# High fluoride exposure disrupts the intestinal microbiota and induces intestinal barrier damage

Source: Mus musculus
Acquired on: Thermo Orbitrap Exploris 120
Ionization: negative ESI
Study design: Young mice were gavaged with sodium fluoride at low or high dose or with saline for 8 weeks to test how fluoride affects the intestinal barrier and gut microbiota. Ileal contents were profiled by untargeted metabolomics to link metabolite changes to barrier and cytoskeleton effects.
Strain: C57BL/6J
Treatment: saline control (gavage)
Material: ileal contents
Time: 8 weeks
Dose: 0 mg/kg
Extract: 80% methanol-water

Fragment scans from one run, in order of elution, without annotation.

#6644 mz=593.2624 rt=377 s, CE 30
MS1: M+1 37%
strong (>30%): 116.9283
medium (5-30%): 304.2650 546.4869 547.4841
weak (<5%): 124.1085 137.9694 185.8195 288.1959 309.2721 341.3894 549.2340

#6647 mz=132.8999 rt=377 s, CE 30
strong (>30%): 115.9205 132.9000
medium (5-30%): 100.9334
weak (<5%): 116.9207

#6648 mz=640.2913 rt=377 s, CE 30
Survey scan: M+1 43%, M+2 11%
strong (>30%): 116.9283 117.9284
medium (5-30%): 118.9256
weak (<5%): 119.0351 241.2153 285.1198

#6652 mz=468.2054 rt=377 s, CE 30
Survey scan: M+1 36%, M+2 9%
strong (>30%): 100.9334 116.9283 406.2043
medium (5-30%): 98.9559 142.9445 433.1934 442.2737 468.2058
weak (<5%): 96.9604 117.9290 141.9605 152.9958 186.9337 235.7440 322.2729 388.1947

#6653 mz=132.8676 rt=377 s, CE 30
strong (>30%): 115.9205 132.8677
medium (5-30%): 100.9335

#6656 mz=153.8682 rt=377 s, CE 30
strong (>30%): 153.8682
weak (<5%): 153.8351 153.9013

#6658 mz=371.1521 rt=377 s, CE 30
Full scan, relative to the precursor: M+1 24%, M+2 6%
strong (>30%): 100.9334 116.9283 309.1523
medium (5-30%): 140.9281 158.9385 327.1626 371.1516
weak (<5%): 72.0773 80.0746 84.9384 86.9548 110.8667 114.9491 117.9295 225.2221 247.9095 309.1978 340.2768 353.1417

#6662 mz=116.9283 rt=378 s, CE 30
strong (>30%): 116.9283
weak (<5%): 99.9256

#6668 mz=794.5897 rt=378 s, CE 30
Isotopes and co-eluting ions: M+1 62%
strong (>30%): 271.2273
medium (5-30%): 283.2637 508.3386
weak (<5%): 224.0698 255.2321 272.2303 279.2334 362.2682

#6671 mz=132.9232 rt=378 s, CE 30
strong (>30%): 115.9204 132.9228
medium (5-30%): 100.9334
weak (<5%): 116.9207

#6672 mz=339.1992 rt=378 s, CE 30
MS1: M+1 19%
strong (>30%): 339.1988
medium (5-30%): 59.0138 271.2275
weak (<5%): 108.9909 271.1923

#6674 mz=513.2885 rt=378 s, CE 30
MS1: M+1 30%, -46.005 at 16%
strong (>30%): 513.2879
medium (5-30%): 203.0824
weak (<5%): 57.0331 74.0248 162.8400 384.2527

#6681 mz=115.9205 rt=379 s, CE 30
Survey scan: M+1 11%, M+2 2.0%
strong (>30%): 115.9204
weak (<5%): 99.9256

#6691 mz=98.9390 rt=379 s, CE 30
strong (>30%): 98.9389
weak (<5%): 97.9310 98.9068

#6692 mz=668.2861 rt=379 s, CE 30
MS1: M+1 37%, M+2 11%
strong (>30%): 100.9334 144.9231
weak (<5%): 101.9336 116.9283 145.9232 564.2717

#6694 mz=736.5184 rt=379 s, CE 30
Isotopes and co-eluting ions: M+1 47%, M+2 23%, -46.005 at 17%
strong (>30%): 736.5171
medium (5-30%): 100.9334 144.9230
weak (<5%): 112.9855 687.5448

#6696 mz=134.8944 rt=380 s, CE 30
strong (>30%): 134.8943
weak (<5%): 134.8674 134.9153 134.9215

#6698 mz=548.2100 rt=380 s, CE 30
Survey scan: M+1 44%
strong (>30%): 100.9334 116.9284 513.2577
medium (5-30%): 101.9338 283.2637 284.2678 407.1449 481.3099 514.2572
weak (<5%): 127.1492 142.0554 176.8326 485.1808 531.1990

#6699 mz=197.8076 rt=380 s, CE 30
strong (>30%): 162.8388 197.8077
medium (5-30%): 160.8420

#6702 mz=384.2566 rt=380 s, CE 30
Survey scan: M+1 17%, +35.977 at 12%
strong (>30%): 148.0435 336.2534
medium (5-30%): 278.2493 292.2631 340.2678
weak (<5%): 99.8832 176.8540 306.2427 337.2578

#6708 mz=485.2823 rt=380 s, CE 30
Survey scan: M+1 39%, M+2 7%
strong (>30%): 485.2815
medium (5-30%): 100.9335 116.9283
weak (<5%): 53.9212 101.9333 191.1666 349.0010 420.1791

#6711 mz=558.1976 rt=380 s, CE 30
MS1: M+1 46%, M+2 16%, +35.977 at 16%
strong (>30%): 283.2634 508.3399
medium (5-30%): 100.9334 224.0689 540.1875
weak (<5%): 80.9650 99.0086 99.9257 116.9283 130.9262 146.9211 202.9473 230.9419 231.9735 242.0786 271.9684 283.2339 310.0205 365.0392 463.1641 493.1918 522.1761

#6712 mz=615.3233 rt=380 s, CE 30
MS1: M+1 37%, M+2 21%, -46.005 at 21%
strong (>30%): 393.1936 551.3071
medium (5-30%): 552.3069
weak (<5%): 100.9336 142.1813 350.2372 425.2611 509.8936

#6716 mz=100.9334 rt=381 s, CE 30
strong (>30%): 100.9334
weak (<5%): 99.9258

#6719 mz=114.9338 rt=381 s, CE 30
strong (>30%): 114.9338
medium (5-30%): 99.9256
weak (<5%): 41.9985 97.9314

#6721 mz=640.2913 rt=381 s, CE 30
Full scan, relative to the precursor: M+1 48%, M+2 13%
strong (>30%): 116.9282
weak (<5%): 117.9285

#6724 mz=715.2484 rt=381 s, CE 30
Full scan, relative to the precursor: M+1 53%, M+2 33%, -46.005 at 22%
strong (>30%): 100.9332 255.2325 279.2321 697.5761
medium (5-30%): 116.9287 146.9384 152.9957 154.9444 171.1029 256.2375 280.2377 379.1563 443.3882 458.2646 525.4665 597.4868 615.5060 668.6163 669.4987 669.6107 669.6351 679.5633

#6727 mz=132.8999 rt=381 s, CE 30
strong (>30%): 115.9204 132.9000
medium (5-30%): 100.9334
weak (<5%): 116.9205

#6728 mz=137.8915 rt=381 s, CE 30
strong (>30%): 137.8914
weak (<5%): 93.0340

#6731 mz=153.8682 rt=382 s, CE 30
strong (>30%): 153.8681
weak (<5%): 153.8352 153.9011

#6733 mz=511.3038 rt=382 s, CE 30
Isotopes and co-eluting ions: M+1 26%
strong (>30%): 283.2632 284.2664 285.2685 443.3008
medium (5-30%): 100.9334 141.9297 285.8020 444.3051

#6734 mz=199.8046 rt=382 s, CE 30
strong (>30%): 162.8388 164.8357 199.8046
medium (5-30%): 99.9259

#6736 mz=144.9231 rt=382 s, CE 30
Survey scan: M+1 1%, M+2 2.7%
strong (>30%): 100.9334
weak (<5%): 101.9336 144.9229

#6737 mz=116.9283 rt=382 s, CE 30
strong (>30%): 116.9283
weak (<5%): 99.9256

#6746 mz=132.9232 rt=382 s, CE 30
strong (>30%): 115.9204 132.9229
medium (5-30%): 100.9334
weak (<5%): 116.9203

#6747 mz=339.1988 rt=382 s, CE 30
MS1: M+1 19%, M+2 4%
strong (>30%): 339.1987
weak (<5%): 339.3083

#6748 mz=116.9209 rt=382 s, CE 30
strong (>30%): 99.9256

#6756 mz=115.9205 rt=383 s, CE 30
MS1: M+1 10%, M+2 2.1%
strong (>30%): 115.9204
weak (<5%): 99.9256

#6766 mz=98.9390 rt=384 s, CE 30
strong (>30%): 98.9389
weak (<5%): 97.9311 98.9068

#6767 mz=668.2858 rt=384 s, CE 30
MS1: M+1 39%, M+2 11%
strong (>30%): 100.9334 144.9232
weak (<5%): 101.9338 116.9285 145.9227 275.0413 564.2786 612.1681 623.2336

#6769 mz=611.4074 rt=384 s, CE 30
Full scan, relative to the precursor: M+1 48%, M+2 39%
strong (>30%): 100.9336 116.9283 144.9232 465.3045 546.9395

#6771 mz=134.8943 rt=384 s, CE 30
strong (>30%): 134.8943
weak (<5%): 134.8660 134.9218

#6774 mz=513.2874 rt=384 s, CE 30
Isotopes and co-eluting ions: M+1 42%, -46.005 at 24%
strong (>30%): 513.2875
weak (<5%): 57.0331 61.9305 100.9335 160.8420 298.2506 375.2491 393.1938 444.3089 445.3131 467.2972

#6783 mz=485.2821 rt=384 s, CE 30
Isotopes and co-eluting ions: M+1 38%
strong (>30%): 485.2819
weak (<5%): 53.9212 80.9651 91.9705 100.9334 105.0814 116.9284 214.8116

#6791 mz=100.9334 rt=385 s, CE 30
strong (>30%): 100.9334
weak (<5%): 99.9258

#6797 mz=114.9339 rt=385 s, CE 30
strong (>30%): 114.9338
medium (5-30%): 99.9256
weak (<5%): 41.9985 97.9308

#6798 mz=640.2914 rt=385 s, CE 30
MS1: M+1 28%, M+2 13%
strong (>30%): 116.9283
weak (<5%): 117.9288

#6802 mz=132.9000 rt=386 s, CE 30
strong (>30%): 115.9204 132.9001
medium (5-30%): 100.9334
weak (<5%): 116.9204

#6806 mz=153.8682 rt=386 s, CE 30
strong (>30%): 153.8682
weak (<5%): 153.8350 153.9010

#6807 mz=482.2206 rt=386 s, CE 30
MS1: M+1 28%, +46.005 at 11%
strong (>30%): 100.9334 116.9283 284.2671 420.2208
medium (5-30%): 155.9757 196.0371 283.2626 285.2705 482.2217
weak (<5%): 117.9287 128.9645 137.9651 156.9226 156.9602 197.0422 198.0426 200.9494 214.0478 284.2380 336.2935 394.2008 402.2167

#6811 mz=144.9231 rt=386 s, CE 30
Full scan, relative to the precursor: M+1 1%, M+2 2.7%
strong (>30%): 100.9334
weak (<5%): 101.9336 116.9283 144.9235

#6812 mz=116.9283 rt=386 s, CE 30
strong (>30%): 116.9284
weak (<5%): 99.9255

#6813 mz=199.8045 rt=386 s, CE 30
strong (>30%): 162.8389 164.8358 199.8047
medium (5-30%): 99.9254
weak (<5%): 65.9076 163.9034

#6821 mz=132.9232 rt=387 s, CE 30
strong (>30%): 115.9204 132.9230
medium (5-30%): 100.9334
weak (<5%): 116.9203

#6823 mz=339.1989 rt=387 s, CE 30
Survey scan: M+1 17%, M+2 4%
strong (>30%): 339.1985
weak (<5%): 271.2273

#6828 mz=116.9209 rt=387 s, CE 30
strong (>30%): 99.9257

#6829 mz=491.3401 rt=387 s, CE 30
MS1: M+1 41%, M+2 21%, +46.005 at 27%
strong (>30%): 433.2620
medium (5-30%): 434.2639
weak (<5%): 175.1161

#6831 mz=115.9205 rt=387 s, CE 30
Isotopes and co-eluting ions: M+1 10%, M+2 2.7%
strong (>30%): 115.9204
weak (<5%): 99.9256

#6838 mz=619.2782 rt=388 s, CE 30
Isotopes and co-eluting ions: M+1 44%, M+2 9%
strong (>30%): 116.9283
weak (<5%): 117.9284 352.2345

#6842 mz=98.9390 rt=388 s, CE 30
strong (>30%): 98.9390
weak (<5%): 97.9311

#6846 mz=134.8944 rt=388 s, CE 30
strong (>30%): 134.8943
weak (<5%): 134.8675 134.9214

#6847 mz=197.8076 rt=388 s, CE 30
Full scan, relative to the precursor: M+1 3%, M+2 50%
strong (>30%): 162.8387 197.8075
medium (5-30%): 160.8417
weak (<5%): 124.9290

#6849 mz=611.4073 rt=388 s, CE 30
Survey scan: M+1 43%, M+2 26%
strong (>30%): 90.1218 99.0357 100.9332 118.9281 149.9853 200.8572 465.3046
